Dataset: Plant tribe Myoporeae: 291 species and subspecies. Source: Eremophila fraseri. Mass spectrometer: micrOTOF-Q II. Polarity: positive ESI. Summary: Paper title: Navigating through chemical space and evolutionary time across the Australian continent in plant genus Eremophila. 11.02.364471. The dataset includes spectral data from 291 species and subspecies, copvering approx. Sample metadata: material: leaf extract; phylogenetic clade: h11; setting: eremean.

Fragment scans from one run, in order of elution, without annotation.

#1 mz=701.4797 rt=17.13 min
95.0849 | 11 / 109.1002 | 7 / 135.1193 | 8 / 149.1307 | 9 / 153.0888 | 5 / 159.1206 | 6 / 173.1310 | 5 / 227.1806 | 6
245.1532 | 6 / 255.2094 | 8 / 256.2093 | 6 / 273.2193 | 7 / 283.2004 | 9 / 283.2398 | 7 / 287.2314 | 9 / 301.2159 | 100
302.2151 | 27 / 302.2567 | 13 / 303.2327 | 18 / 304.2305 | 9 / 305.2485 | 11 / 319.2278 | 52 / 320.2274 | 10 / 321.2351 | 5
361.2338 | 6 / 379.2596 | 5 / 683.5002 | 7 / 701.4893 | 37

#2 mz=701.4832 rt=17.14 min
95.0844 | 11 / 107.0857 | 5 / 109.1023 | 9 / 121.1025 | 6 / 135.1139 | 4 / 147.1152 | 5 / 149.1322 | 5 / 161.1336 | 5
179.1087 | 8 / 245.1781 | 4 / 255.2076 | 6 / 261.1822 | 4 / 265.1920 | 6 / 269.2299 | 4 / 273.2162 | 7 / 283.2025 | 9
285.2193 | 5 / 287.2355 | 7 / 301.2141 | 100 / 302.2230 | 22 / 303.2343 | 20 / 305.2596 | 7 / 319.2255 | 53 / 320.2280 | 10
361.2330 | 6 / 701.4927 | 38

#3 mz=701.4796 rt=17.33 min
109.1010 | 12 / 121.0975 | 5 / 123.1219 | 7 / 145.1074 | 5 / 149.1357 | 7 / 163.0936 | 10 / 185.1343 | 11 / 193.1251 | 6
207.1439 | 9 / 219.1384 | 6 / 245.1645 | 6 / 247.1610 | 6 / 261.1702 | 5 / 269.2139 | 6 / 283.2085 | 7 / 284.2230 | 6
285.2171 | 9 / 287.2275 | 15 / 288.2275 | 6 / 301.2133 | 100 / 302.2150 | 17 / 303.2478 | 15 / 304.2267 | 7 / 305.2395 | 11
319.2326 | 25 / 320.2349 | 7 / 321.2448 | 5 / 701.4833 | 31

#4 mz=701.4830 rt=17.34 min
81.0698 | 8 / 95.0831 | 9 / 109.1002 | 9 / 121.1017 | 7 / 123.1149 | 6 / 159.1183 | 6 / 173.1297 | 5 / 175.1517 | 5
179.1032 | 7 / 187.1109 | 6 / 213.1782 | 5 / 231.1279 | 6 / 243.2019 | 6 / 245.1513 | 5 / 245.2014 | 7 / 255.2225 | 7
261.1770 | 9 / 283.2055 | 10 / 287.2435 | 5 / 291.2709 | 5 / 301.2164 | 100 / 302.2269 | 19 / 303.2469 | 13 / 304.2361 | 5
305.2460 | 7 / 319.2244 | 42 / 320.2190 | 11 / 701.4910 | 22

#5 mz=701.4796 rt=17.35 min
81.0705 | 8 / 109.1012 | 6 / 123.1134 | 8 / 135.1163 | 4 / 137.1335 | 8 / 159.1099 | 6 / 163.1123 | 5 / 181.1253 | 5
185.1435 | 6 / 193.1156 | 6 / 221.1542 | 6 / 245.1517 | 6 / 255.2095 | 5 / 265.1854 | 5 / 269.2276 | 5 / 273.2244 | 4
283.2091 | 11 / 284.1963 | 6 / 285.2013 | 5 / 301.2149 | 100 / 302.2191 | 18 / 303.2266 | 12 / 305.2583 | 8 / 319.2239 | 46
320.2368 | 16 / 379.2409 | 8 / 665.4516 | 5 / 701.4886 | 32

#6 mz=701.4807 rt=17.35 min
81.0719 | 4 / 95.0890 | 4 / 107.0812 | 6 / 109.1021 | 9 / 119.0876 | 4 / 121.1034 | 6 / 123.1162 | 6 / 131.0850 | 4
137.1285 | 4 / 147.1164 | 5 / 161.1347 | 5 / 193.1180 | 5 / 205.1183 | 5 / 245.1451 | 7 / 245.1843 | 5 / 255.2065 | 12
261.1826 | 4 / 269.2204 | 5 / 283.2049 | 12 / 301.2151 | 100 / 302.2181 | 24 / 303.2317 | 5 / 305.2505 | 6 / 319.2290 | 36
320.2287 | 13 / 361.2379 | 5 / 701.4885 | 31

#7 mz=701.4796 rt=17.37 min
81.0736 | 5 / 95.0835 | 10 / 109.0990 | 11 / 121.1015 | 5 / 123.1178 | 5 / 135.1117 | 5 / 135.1351 | 5 / 147.1184 | 6
161.1313 | 6 / 177.1236 | 5 / 193.1227 | 5 / 200.1520 | 5 / 207.1296 | 5 / 227.1792 | 7 / 231.1407 | 8 / 245.1765 | 6
246.1512 | 8 / 255.2127 | 6 / 259.1738 | 5 / 269.2317 | 6 / 273.2207 | 9 / 283.2035 | 11 / 301.2159 | 100 / 302.2198 | 31
303.2339 | 5 / 305.2409 | 14 / 319.2275 | 52 / 320.2305 | 14

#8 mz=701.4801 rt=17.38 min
95.0835 | 9 / 109.1000 | 8 / 123.1175 | 6 / 133.0981 | 4 / 149.1662 | 4 / 159.1154 | 4 / 179.1039 | 6 / 189.1198 | 5
199.1424 | 8 / 213.1617 | 4 / 215.1754 | 4 / 217.1393 | 4 / 245.1566 | 5 / 255.2165 | 9 / 261.1825 | 4 / 273.2181 | 7
283.2070 | 8 / 287.2321 | 6 / 301.2152 | 100 / 302.2157 | 21 / 305.2435 | 10 / 319.2270 | 45 / 320.2289 | 13

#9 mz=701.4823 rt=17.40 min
81.0692 | 7 / 95.0854 | 6 / 107.0877 | 5 / 109.1015 | 7 / 133.1008 | 4 / 147.1156 | 8 / 159.1131 | 5 / 161.1369 | 4
179.1066 | 9 / 205.1292 | 6 / 255.2038 | 10 / 261.1866 | 4 / 265.1909 | 4 / 283.2023 | 12 / 283.2405 | 5 / 284.2063 | 5
287.2293 | 7 / 301.2156 | 100 / 302.2160 | 30 / 303.2278 | 7 / 305.2485 | 6 / 319.2248 | 41 / 320.2244 | 12 / 379.2455 | 5

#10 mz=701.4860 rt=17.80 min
95.0841 | 6 / 109.1006 | 8 / 119.0891 | 12 / 121.0997 | 9 / 123.1178 | 5 / 135.1230 | 6 / 147.1136 | 9 / 175.2094 | 6
179.1137 | 6 / 179.1493 | 7 / 185.1264 | 6 / 193.1339 | 9 / 199.1483 | 5 / 207.1332 | 6 / 213.1796 | 5 / 255.2087 | 15
270.2361 | 5 / 273.2250 | 9 / 283.2095 | 9 / 284.1858 | 6 / 287.2326 | 7 / 291.2225 | 5 / 301.2152 | 100 / 302.2215 | 16
303.2740 | 5 / 305.2706 | 9 / 319.2289 | 35 / 701.4855 | 34

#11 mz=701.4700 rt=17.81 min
81.0686 | 5 / 95.0845 | 5 / 105.0655 | 8 / 109.1000 | 9 / 133.1022 | 9 / 135.1221 | 6 / 136.1120 | 5 / 145.0986 | 5
153.0885 | 5 / 175.1433 | 6 / 189.1227 | 5 / 193.1153 | 6 / 217.1973 | 5 / 245.1505 | 8 / 255.2093 | 12 / 257.2432 | 5
259.1440 | 5 / 259.1836 | 6 / 265.1875 | 5 / 269.2335 | 5 / 273.2146 | 5 / 283.2110 | 9 / 287.2366 | 8 / 301.2155 | 100
302.2169 | 16 / 305.2463 | 9 / 319.2289 | 44 / 320.2299 | 16

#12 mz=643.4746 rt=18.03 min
69.0692 | 5 / 81.0672 | 6 / 95.0860 | 11 / 107.0827 | 6 / 109.1026 | 11 / 121.1061 | 6 / 123.1168 | 5 / 135.1165 | 8
149.1307 | 11 / 151.1436 | 5 / 161.1288 | 5 / 163.1536 | 5 / 164.1472 | 4 / 167.1053 | 4 / 179.1041 | 4 / 181.1146 | 4
221.1628 | 6 / 233.1535 | 5 / 233.1966 | 4 / 247.1669 | 12 / 257.2253 | 9 / 267.2111 | 5 / 285.2266 | 11 / 287.2284 | 12
303.2311 | 100 / 304.2321 | 28 / 305.2471 | 11 / 321.2442 | 9

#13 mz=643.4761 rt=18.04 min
81.0696 | 4 / 95.0862 | 9 / 107.0854 | 5 / 109.1006 | 23 / 121.1014 | 8 / 123.1196 | 8 / 135.1184 | 12 / 137.1316 | 5
149.1341 | 10 / 161.1306 | 5 / 163.1446 | 8 / 193.1257 | 6 / 207.1416 | 5 / 221.1498 | 6 / 247.1701 | 11 / 257.2200 | 5
269.2278 | 5 / 285.2198 | 8 / 286.2276 | 4 / 287.2344 | 5 / 303.2309 | 100 / 304.2310 | 16 / 305.2413 | 14 / 321.2436 | 4

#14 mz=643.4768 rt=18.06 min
81.0708 | 7 / 95.0846 | 8 / 107.0827 | 6 / 109.1014 | 16 / 121.1010 | 11 / 123.1161 | 7 / 135.1189 | 10 / 137.1287 | 6
149.1304 | 18 / 161.1299 | 7 / 163.1475 | 9 / 175.1433 | 5 / 177.1611 | 6 / 179.1049 | 7 / 193.1168 | 6 / 207.1378 | 7
219.1385 | 6 / 221.1555 | 6 / 247.1677 | 11 / 257.2310 | 6 / 269.2331 | 5 / 285.2206 | 11 / 287.2341 | 10 / 303.2317 | 100
304.2308 | 26 / 305.2496 | 15 / 607.4735 | 6 / 643.4843 | 11

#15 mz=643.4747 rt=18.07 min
95.0849 | 9 / 109.1008 | 14 / 121.1013 | 8 / 123.1178 | 5 / 135.1161 | 8 / 149.1308 | 12 / 163.1475 | 7 / 167.1038 | 4
177.1641 | 4 / 181.1194 | 5 / 193.1206 | 5 / 221.1561 | 6 / 247.1663 | 8 / 257.2265 | 5 / 269.2256 | 6 / 285.2150 | 7
287.2347 | 5 / 303.2288 | 100 / 304.2343 | 19 / 305.2434 | 15 / 321.2380 | 11

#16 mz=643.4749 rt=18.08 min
81.0695 | 5 / 95.0866 | 6 / 107.0835 | 5 / 109.0995 | 17 / 121.1013 | 7 / 123.1190 | 6 / 135.1164 | 5 / 149.1298 | 16
163.1471 | 8 / 193.1204 | 4 / 207.1356 | 5 / 221.1541 | 4 / 247.1687 | 7 / 257.2237 | 5 / 285.2175 | 12 / 287.2308 | 6
287.2697 | 4 / 303.2309 | 100 / 304.2343 | 25 / 305.2430 | 9 / 321.2476 | 10

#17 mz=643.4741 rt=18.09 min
81.0708 | 6 / 95.0857 | 9 / 107.0853 | 5 / 109.1002 | 16 / 121.0986 | 8 / 123.1172 | 8 / 135.1154 | 8 / 149.1304 | 11
163.1492 | 7 / 177.1617 | 6 / 179.1051 | 5 / 207.1340 | 5 / 247.1677 | 9 / 257.2255 | 4 / 285.2202 | 10 / 303.2301 | 100
304.2329 | 23 / 305.2427 | 11 / 321.2364 | 9

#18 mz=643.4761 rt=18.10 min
81.0687 | 5 / 95.0852 | 8 / 107.0845 | 4 / 109.1025 | 14 / 121.1009 | 7 / 123.1163 | 10 / 135.1170 | 12 / 137.1328 | 5
149.1311 | 14 / 163.1472 | 9 / 175.1475 | 5 / 193.1219 | 5 / 221.1517 | 7 / 247.1680 | 9 / 269.2244 | 4 / 285.2206 | 9
287.2367 | 4 / 303.2299 | 100 / 304.2345 | 23 / 305.2434 | 10 / 321.2427 | 9

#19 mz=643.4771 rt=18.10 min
93.0691 | 5 / 95.0855 | 8 / 109.1014 | 14 / 121.1009 | 6 / 123.1174 | 6 / 135.1172 | 10 / 137.1300 | 9 / 147.1154 | 4
149.1322 | 13 / 163.1532 | 9 / 167.1031 | 4 / 193.1201 | 5 / 207.1364 | 5 / 247.1644 | 7 / 257.2287 | 6 / 261.1879 | 6
285.2191 | 12 / 286.2276 | 5 / 287.2355 | 5 / 303.2305 | 100 / 304.2346 | 20 / 305.2510 | 12 / 321.2434 | 6

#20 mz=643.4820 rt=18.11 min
81.0716 | 6 / 95.0859 | 12 / 107.0853 | 7 / 109.1001 | 17 / 121.1044 | 5 / 123.1166 | 10 / 135.1158 | 13 / 137.1334 | 5
149.1320 | 14 / 151.1410 | 5 / 161.1360 | 5 / 163.1502 | 7 / 175.1494 | 5 / 177.1632 | 6 / 193.1225 | 7 / 207.1381 | 6
221.1547 | 8 / 247.1675 | 10 / 257.2266 | 7 / 261.1818 | 6 / 269.2244 | 5 / 285.2244 | 11 / 287.2341 | 5 / 303.2310 | 100
304.2342 | 35 / 305.2457 | 16 / 321.2389 | 9 / 643.4908 | 9

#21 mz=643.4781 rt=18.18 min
81.0700 | 6 / 95.0859 | 6 / 109.1001 | 21 / 119.0833 | 6 / 121.1010 | 6 / 123.1159 | 6 / 135.1129 | 10 / 137.1360 | 5
141.0854 | 5 / 149.1324 | 11 / 163.1516 | 5 / 175.1515 | 5 / 179.1104 | 5 / 181.1189 | 6 / 193.1217 | 7 / 221.1521 | 7
233.1581 | 5 / 247.1665 | 8 / 257.2240 | 4 / 261.2011 | 5 / 267.2066 | 5 / 269.2290 | 6 / 285.2175 | 7 / 286.2226 | 5
303.2325 | 100 / 304.2332 | 17 / 305.2460 | 18 / 321.2380 | 13

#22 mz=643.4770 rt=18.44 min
91.0530 | 5 / 95.0857 | 11 / 109.0991 | 14 / 127.0675 | 6 / 135.1136 | 8 / 137.1127 | 5 / 147.1201 | 7 / 149.1312 | 26
150.1851 | 6 / 163.1324 | 9 / 179.1055 | 6 / 217.1572 | 7 / 247.1628 | 6 / 257.2254 | 8 / 259.2398 | 8 / 261.1761 | 8
263.1948 | 6 / 267.2488 | 6 / 269.2330 | 7 / 271.2322 | 6 / 285.2209 | 14 / 285.2849 | 8 / 287.2446 | 6 / 303.2269 | 100
304.2427 | 10 / 305.2399 | 7 / 321.2437 | 13 / 322.2388 | 9

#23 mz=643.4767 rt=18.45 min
93.0759 | 5 / 95.0866 | 12 / 97.0976 | 6 / 107.0871 | 8 / 109.1005 | 10 / 121.1072 | 7 / 123.1179 | 11 / 135.1166 | 9
161.1311 | 5 / 163.1486 | 5 / 167.1027 | 10 / 179.1070 | 8 / 181.1173 | 5 / 207.1377 | 7 / 247.1699 | 6 / 257.2319 | 8
261.1879 | 6 / 263.1914 | 5 / 263.2217 | 6 / 269.2270 | 9 / 285.2198 | 9 / 286.2191 | 6 / 303.2317 | 100 / 304.2307 | 28
305.2430 | 18 / 321.2374 | 16 / 322.2494 | 7 / 607.4880 | 6

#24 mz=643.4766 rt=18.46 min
81.0707 | 4 / 95.0876 | 7 / 109.0984 | 22 / 121.1014 | 7 / 123.1150 | 8 / 135.1168 | 8 / 137.1279 | 8 / 149.1323 | 14
155.1045 | 5 / 161.1340 | 6 / 163.1472 | 9 / 175.1490 | 7 / 179.1038 | 5 / 207.1341 | 4 / 217.1932 | 4 / 221.1500 | 7
247.1720 | 12 / 257.2223 | 4 / 263.1980 | 6 / 269.2311 | 4 / 285.2154 | 15 / 287.2436 | 11 / 288.2430 | 6 / 303.2292 | 100
304.2340 | 23 / 305.2422 | 12 / 321.2380 | 20 / 607.4695 | 8

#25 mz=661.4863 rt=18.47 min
95.0818 | 5 / 109.1022 | 6 / 121.1036 | 8 / 123.1157 | 6 / 161.0898 | 6 / 163.1487 | 6 / 207.1551 | 7 / 217.1876 | 6
241.1923 | 6 / 267.2023 | 11 / 269.2606 | 7 / 285.2102 | 13 / 287.2348 | 10 / 303.2310 | 100 / 304.2317 | 38 / 305.2397 | 15
306.2462 | 7 / 319.2164 | 6 / 321.2407 | 29 / 322.2425 | 8 / 607.4602 | 30 / 608.4810 | 19 / 625.4738 | 26 / 625.6224 | 6
626.4914 | 19 / 627.4697 | 8 / 643.4764 | 8 / 643.5693 | 9

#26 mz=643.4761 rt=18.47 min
81.0704 | 4 / 93.0714 | 4 / 95.0846 | 11 / 107.0856 | 4 / 109.1010 | 10 / 121.0997 | 6 / 123.1178 | 6 / 135.1162 | 9
137.1301 | 6 / 147.1185 | 4 / 149.1340 | 7 / 161.1316 | 6 / 163.1470 | 7 / 193.1245 | 5 / 247.1649 | 7 / 257.2194 | 5
261.1975 | 4 / 269.2246 | 4 / 285.2244 | 11 / 287.2341 | 5 / 303.2312 | 100 / 304.2346 | 22 / 305.2395 | 12 / 321.2429 | 16
607.4601 | 5 / 625.4791 | 4

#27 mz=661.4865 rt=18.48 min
81.0669 | 5 / 95.0828 | 5 / 109.0961 | 5 / 135.1153 | 10 / 137.1286 | 6 / 149.1314 | 6 / 163.1450 | 6 / 173.1273 | 5
245.1937 | 5 / 285.2130 | 8 / 285.2902 | 7 / 286.2170 | 5 / 287.2368 | 10 / 303.2299 | 100 / 304.2363 | 24 / 305.2487 | 14
321.2409 | 44 / 322.2484 | 9 / 607.4671 | 23 / 607.6641 | 5 / 608.4773 | 19 / 609.4813 | 6 / 625.4867 | 28 / 626.4742 | 9
627.4919 | 4 / 643.4275 | 4 / 643.4891 | 9 / 651.5996 | 5

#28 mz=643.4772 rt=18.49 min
81.0686 | 5 / 95.0848 | 9 / 97.0996 | 5 / 107.0857 | 5 / 109.1023 | 7 / 121.1013 | 5 / 123.1156 | 8 / 135.1161 | 10
137.1343 | 5 / 147.1160 | 4 / 149.1299 | 13 / 163.1460 | 6 / 247.1729 | 4 / 257.2256 | 5 / 261.1814 | 5 / 269.2223 | 6
285.2175 | 12 / 286.2174 | 4 / 287.2378 | 6 / 303.2304 | 100 / 304.2331 | 22 / 305.2446 | 10 / 321.2432 | 10 / 607.4691 | 5

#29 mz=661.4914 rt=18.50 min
95.0867 | 9 / 97.0974 | 6 / 109.1006 | 9 / 135.1211 | 6 / 149.1338 | 5 / 177.1597 | 7 / 181.1154 | 5 / 233.1566 | 4
257.2216 | 5 / 261.1743 | 6 / 269.2303 | 7 / 285.2207 | 13 / 287.2579 | 6 / 303.2316 | 100 / 303.3417 | 5 / 304.2370 | 18
305.2474 | 6 / 321.2434 | 32 / 322.2387 | 11 / 607.4622 | 32 / 608.4703 | 10 / 609.4634 | 5 / 625.4780 | 30 / 626.4808 | 14
643.4940 | 6 / 644.4927 | 6

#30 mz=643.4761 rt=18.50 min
81.0692 | 5 / 93.0688 | 4 / 95.0859 | 12 / 107.0850 | 4 / 109.0996 | 13 / 121.1017 | 5 / 123.1166 | 5 / 135.1163 | 10
137.1308 | 4 / 149.1304 | 13 / 161.1318 | 5 / 163.1154 | 4 / 163.1490 | 8 / 175.1524 | 4 / 177.1588 | 6 / 207.1351 | 4
245.1875 | 6 / 247.1686 | 8 / 257.2245 | 6 / 269.2323 | 6 / 285.2244 | 12 / 287.2351 | 8 / 303.2302 | 100 / 304.2351 | 25
305.2442 | 12 / 321.2404 | 15 / 322.2399 | 7 / 607.4649 | 4

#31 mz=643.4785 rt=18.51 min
81.0701 | 7 / 95.0846 | 9 / 107.0852 | 7 / 109.1017 | 16 / 121.1001 | 6 / 123.1153 | 9 / 135.1147 | 9 / 149.1331 | 14
153.0870 | 6 / 163.1477 | 10 / 177.1617 | 4 / 193.1183 | 5 / 219.1322 | 5 / 221.1568 | 4 / 245.1898 | 4 / 247.1709 | 10
257.2220 | 5 / 267.2065 | 4 / 269.2308 | 5 / 285.2231 | 11 / 287.2354 | 6 / 303.2319 | 100 / 304.2307 | 26 / 305.2486 | 9
321.2410 | 16 / 607.4712 | 6 / 608.4639 | 4 / 643.4871 | 16

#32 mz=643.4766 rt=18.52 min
81.0701 | 4 / 95.0851 | 6 / 109.1003 | 16 / 121.1023 | 9 / 123.1182 | 6 / 135.1140 | 8 / 149.1311 | 14 / 161.1342 | 6
163.1445 | 7 / 181.1178 | 4 / 245.1867 | 6 / 247.1686 | 5 / 257.2230 | 8 / 263.2002 | 5 / 269.2356 | 6 / 285.2231 | 12
287.2363 | 7 / 303.2303 | 100 / 304.2358 | 24 / 305.2452 | 11 / 321.2399 | 13 / 322.2449 | 4 / 643.4856 | 16

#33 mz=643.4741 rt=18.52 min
93.0688 | 5 / 95.0853 | 10 / 109.1009 | 12 / 121.1022 | 6 / 123.1148 | 5 / 135.1163 | 9 / 147.1158 | 5 / 149.1322 | 11
161.1295 | 5 / 163.1462 | 6 / 207.1348 | 5 / 221.1489 | 6 / 247.1670 | 7 / 263.1992 | 6 / 269.2215 | 5 / 285.2207 | 13
287.2362 | 4 / 303.2304 | 100 / 304.2377 | 14 / 305.2445 | 10 / 321.2418 | 16 / 607.4659 | 4 / 625.4745 | 4 / 643.4821 | 14

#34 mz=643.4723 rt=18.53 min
81.0690 | 6 / 95.0852 | 10 / 109.1000 | 18 / 121.0995 | 9 / 123.1161 | 8 / 135.1152 | 12 / 137.1314 | 6 / 149.1295 | 11
161.1281 | 4 / 163.1449 | 7 / 167.1043 | 5 / 177.1594 | 6 / 181.1273 | 4 / 193.1219 | 6 / 207.1403 | 6 / 227.1858 | 4
233.1527 | 5 / 247.1647 | 6 / 257.2220 | 6 / 269.2224 | 6 / 285.2179 | 14 / 287.2351 | 9 / 303.2317 | 100 / 304.2338 | 19
305.2441 | 11 / 321.2408 | 14 / 322.2402 | 6 / 607.4653 | 6

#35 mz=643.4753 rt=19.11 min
67.0510 | 5 / 81.0705 | 7 / 95.0852 | 8 / 107.0857 | 10 / 109.1015 | 13 / 121.1003 | 7 / 123.1173 | 8 / 135.1186 | 11
137.1349 | 10 / 149.1310 | 11 / 161.1348 | 8 / 163.1449 | 11 / 177.1633 | 7 / 181.1213 | 5 / 193.1201 | 6 / 203.1781 | 6
207.1315 | 5 / 215.1546 | 5 / 221.1450 | 7 / 259.2446 | 8 / 285.2224 | 9 / 287.2266 | 11 / 303.2308 | 100 / 304.2346 | 21
305.2468 | 19 / 321.2377 | 12 / 607.4571 | 8 / 608.4526 | 8

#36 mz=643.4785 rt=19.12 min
95.0863 | 9 / 107.0839 | 5 / 109.1020 | 9 / 121.0971 | 7 / 123.1138 | 15 / 133.1038 | 5 / 135.1158 | 8 / 149.1313 | 18
163.1452 | 11 / 177.1629 | 8 / 179.1032 | 5 / 201.1639 | 5 / 233.1489 | 5 / 247.1718 | 5 / 257.2285 | 5 / 259.2410 | 5
261.1915 | 5 / 263.1969 | 6 / 285.2192 | 11 / 287.2407 | 7 / 303.2317 | 100 / 304.2377 | 21 / 305.2435 | 21 / 306.2464 | 5
321.2423 | 10 / 607.4611 | 8

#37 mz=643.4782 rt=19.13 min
81.0684 | 5 / 93.0701 | 5 / 95.0843 | 20 / 107.0858 | 5 / 109.1019 | 17 / 121.0993 | 7 / 123.1158 | 11 / 135.1157 | 8
137.1313 | 4 / 149.1341 | 10 / 161.1387 | 4 / 163.1444 | 7 / 175.1452 | 6 / 177.1667 | 5 / 221.1530 | 6 / 233.1585 | 5
245.1895 | 5 / 247.1683 | 7 / 257.2193 | 6 / 263.1955 | 5 / 285.2191 | 18 / 287.2334 | 8 / 303.2302 | 100 / 304.2344 | 28
305.2418 | 18 / 321.2415 | 12 / 322.2467 | 5 / 607.4670 | 6

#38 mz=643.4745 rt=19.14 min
81.0680 | 7 / 95.0848 | 8 / 109.0996 | 17 / 121.0979 | 5 / 123.1176 | 12 / 135.1153 | 10 / 149.1337 | 9 / 159.1166 | 5
163.1491 | 12 / 175.1429 | 4 / 181.1214 | 5 / 207.1353 | 6 / 221.1541 | 5 / 233.1474 | 4 / 247.1707 | 5 / 257.2227 | 8
269.2261 | 4 / 285.2203 | 14 / 287.2342 | 9 / 303.2299 | 100 / 304.2321 | 22 / 305.2425 | 23 / 306.2512 | 5 / 321.2364 | 11

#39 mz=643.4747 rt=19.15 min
81.0683 | 8 / 93.0684 | 5 / 95.0862 | 7 / 109.1002 | 11 / 121.1020 | 6 / 123.1180 | 8 / 135.1175 | 9 / 149.1321 | 13
163.1467 | 9 / 177.1636 | 4 / 193.1220 | 7 / 207.1367 | 5 / 221.1564 | 4 / 247.1649 | 9 / 257.2236 | 6 / 285.2191 | 14
287.2312 | 10 / 303.2292 | 100 / 304.2348 | 18 / 305.2455 | 17 / 306.2556 | 4 / 321.2400 | 10

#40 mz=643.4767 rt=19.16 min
81.0686 | 5 / 95.0864 | 10 / 97.0994 | 4 / 107.0838 | 6 / 109.1024 | 14 / 121.1007 | 9 / 123.1159 | 9 / 135.1158 | 10
147.1174 | 5 / 149.1320 | 14 / 161.1280 | 4 / 163.1476 | 9 / 175.1507 | 5 / 179.1051 | 5 / 193.1204 | 5 / 207.1366 | 5
221.1502 | 7 / 247.1679 | 6 / 257.2227 | 6 / 269.2262 | 5 / 285.2174 | 9 / 286.2178 | 4 / 287.2373 | 6 / 303.2316 | 100
304.2358 | 25 / 305.2508 | 16 / 321.2405 | 9

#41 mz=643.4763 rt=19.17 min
81.0691 | 4 / 93.0678 | 4 / 95.0850 | 11 / 107.0850 | 6 / 109.1014 | 12 / 121.1022 | 5 / 123.1158 | 8 / 135.1161 | 9
137.1308 | 5 / 149.1318 | 8 / 163.1487 | 7 / 177.1655 | 6 / 193.1199 | 5 / 207.1334 | 5 / 221.1497 | 5 / 233.1525 | 5
247.1695 | 8 / 257.2263 | 7 / 285.2202 | 12 / 287.2346 | 7 / 303.2306 | 100 / 304.2335 | 25 / 305.2448 | 14 / 321.2429 | 13

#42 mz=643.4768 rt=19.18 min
81.0697 | 5 / 95.0852 | 6 / 109.1026 | 13 / 121.1014 | 5 / 123.1174 | 5 / 135.1158 | 8 / 147.1129 | 4 / 149.1324 | 9
163.1479 | 5 / 207.1363 | 4 / 217.1927 | 4 / 221.1520 | 5 / 247.1672 | 9 / 285.2184 | 8 / 287.2335 | 5 / 303.2301 | 100
304.2336 | 15 / 305.2463 | 11 / 321.2405 | 10

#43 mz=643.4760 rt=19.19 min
81.0695 | 5 / 95.0853 | 10 / 107.0854 | 4 / 109.1007 | 15 / 121.1012 | 6 / 123.1161 | 6 / 135.1156 | 9 / 137.1298 | 4
149.1317 | 11 / 163.1478 | 9 / 193.1224 | 6 / 207.1378 | 4 / 247.1661 | 5 / 257.2236 | 6 / 269.2227 | 4 / 285.2194 | 11
287.2380 | 7 / 303.2315 | 100 / 304.2332 | 22 / 305.2456 | 15 / 321.2404 | 13

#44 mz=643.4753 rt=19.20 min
81.0699 | 6 / 93.0695 | 5 / 95.0854 | 8 / 107.0850 | 5 / 109.1005 | 11 / 121.1033 | 5 / 123.1174 | 4 / 135.1162 | 7
149.1313 | 7 / 163.1483 | 6 / 175.1469 | 5 / 193.1226 | 4 / 207.1382 | 4 / 221.1520 | 5 / 247.1680 | 6 / 257.2239 | 7
269.2268 | 4 / 285.2173 | 8 / 303.2293 | 100 / 304.2329 | 20 / 305.2455 | 12 / 321.2418 | 8

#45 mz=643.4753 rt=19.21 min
81.0701 | 7 / 95.0845 | 7 / 107.0849 | 5 / 109.1003 | 17 / 123.1156 | 8 / 135.1160 | 8 / 137.1327 | 4 / 149.1317 | 11
163.1466 | 7 / 207.1366 | 4 / 247.1676 | 4 / 257.2215 | 5 / 285.2223 | 11 / 287.2403 | 5 / 303.2307 | 100 / 304.2289 | 21
305.2451 | 13 / 321.2425 | 10

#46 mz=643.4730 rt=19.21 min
81.0700 | 5 / 95.0854 | 8 / 109.1009 | 16 / 121.1004 | 6 / 123.1149 | 11 / 135.1149 | 9 / 149.1294 | 11 / 163.1485 | 7
177.1603 | 4 / 221.1488 | 4 / 247.1672 | 8 / 257.2224 | 6 / 269.2273 | 4 / 285.2195 | 9 / 287.2370 | 7 / 303.2303 | 100
304.2356 | 19 / 305.2468 | 12 / 321.2430 | 10

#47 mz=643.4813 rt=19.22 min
93.0704 | 5 / 95.0862 | 9 / 109.1006 | 12 / 121.0993 | 8 / 123.1148 | 9 / 135.1156 | 7 / 137.1295 | 4 / 147.1150 | 4
149.1326 | 13 / 163.1465 | 7 / 175.1504 | 5 / 181.1193 | 5 / 221.1524 | 5 / 247.1665 | 4 / 257.2231 | 5 / 285.2220 | 9
286.2165 | 5 / 287.2363 | 6 / 303.2311 | 100 / 304.2322 | 20 / 305.2472 | 15 / 321.2424 | 12 / 643.4885 | 20

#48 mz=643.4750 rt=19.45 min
95.0862 | 5 / 107.0867 | 8 / 109.0992 | 13 / 111.1104 | 6 / 121.1007 | 8 / 123.1183 | 9 / 135.1108 | 10 / 149.1278 | 11
151.1426 | 7 / 153.0953 | 9 / 163.1438 | 14 / 173.1274 | 5 / 215.1759 | 6 / 219.1479 | 5 / 221.1448 | 7 / 245.1782 | 5
247.1702 | 8 / 259.2386 | 5 / 285.2317 | 11 / 287.2381 | 6 / 303.2326 | 100 / 304.2379 | 18 / 305.2393 | 7 / 306.2801 | 5
321.2408 | 17 / 321.3102 | 6 / 607.4629 | 8 / 625.4554 | 8

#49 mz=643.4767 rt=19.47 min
81.0705 | 6 / 95.0824 | 14 / 97.0995 | 6 / 107.0871 | 13 / 109.1001 | 12 / 121.1005 | 9 / 135.1148 | 10 / 137.1301 | 6
147.1224 | 6 / 149.1301 | 15 / 161.1341 | 9 / 163.1468 | 5 / 215.1418 | 8 / 221.1492 | 8 / 247.1705 | 10 / 259.2437 | 5
267.2137 | 7 / 285.2201 | 13 / 286.2207 | 9 / 287.2314 | 11 / 303.2293 | 100 / 304.2365 | 14 / 305.2409 | 11 / 321.2430 | 17
607.4758 | 7 / 608.4789 | 5 / 608.5342 | 5 / 643.4816 | 22

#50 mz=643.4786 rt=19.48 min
81.0684 | 8 / 95.0858 | 14 / 107.0843 | 5 / 109.1009 | 24 / 121.1016 | 11 / 123.1143 | 8 / 135.1166 | 9 / 137.1302 | 8
147.1148 | 7 / 149.1313 | 13 / 161.1271 | 6 / 167.1133 | 5 / 175.1506 | 6 / 179.1033 | 8 / 187.1443 | 6 / 207.1339 | 8
247.1683 | 16 / 259.2375 | 5 / 263.2027 | 9 / 269.2219 | 6 / 285.2205 | 18 / 288.2559 | 6 / 303.2301 | 100 / 304.2323 | 31
305.2491 | 15 / 321.2406 | 16 / 322.2533 | 6 / 607.4781 | 8

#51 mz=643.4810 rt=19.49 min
93.0677 | 6 / 95.0867 | 10 / 105.0696 | 7 / 107.0825 | 10 / 109.1019 | 19 / 135.1160 | 10 / 149.1359 | 5 / 161.1274 | 7
163.1483 | 6 / 167.1031 | 5 / 179.1093 | 5 / 207.1329 | 6 / 207.1578 | 6 / 221.1642 | 6 / 247.1721 | 5 / 247.1978 | 6
257.2268 | 6 / 267.2118 | 6 / 269.2310 | 8 / 285.2208 | 11 / 286.2198 | 5 / 287.2387 | 6 / 303.2328 | 100 / 304.2356 | 20
305.2472 | 13 / 321.2481 | 15 / 607.4719 | 6 / 643.4904 | 16
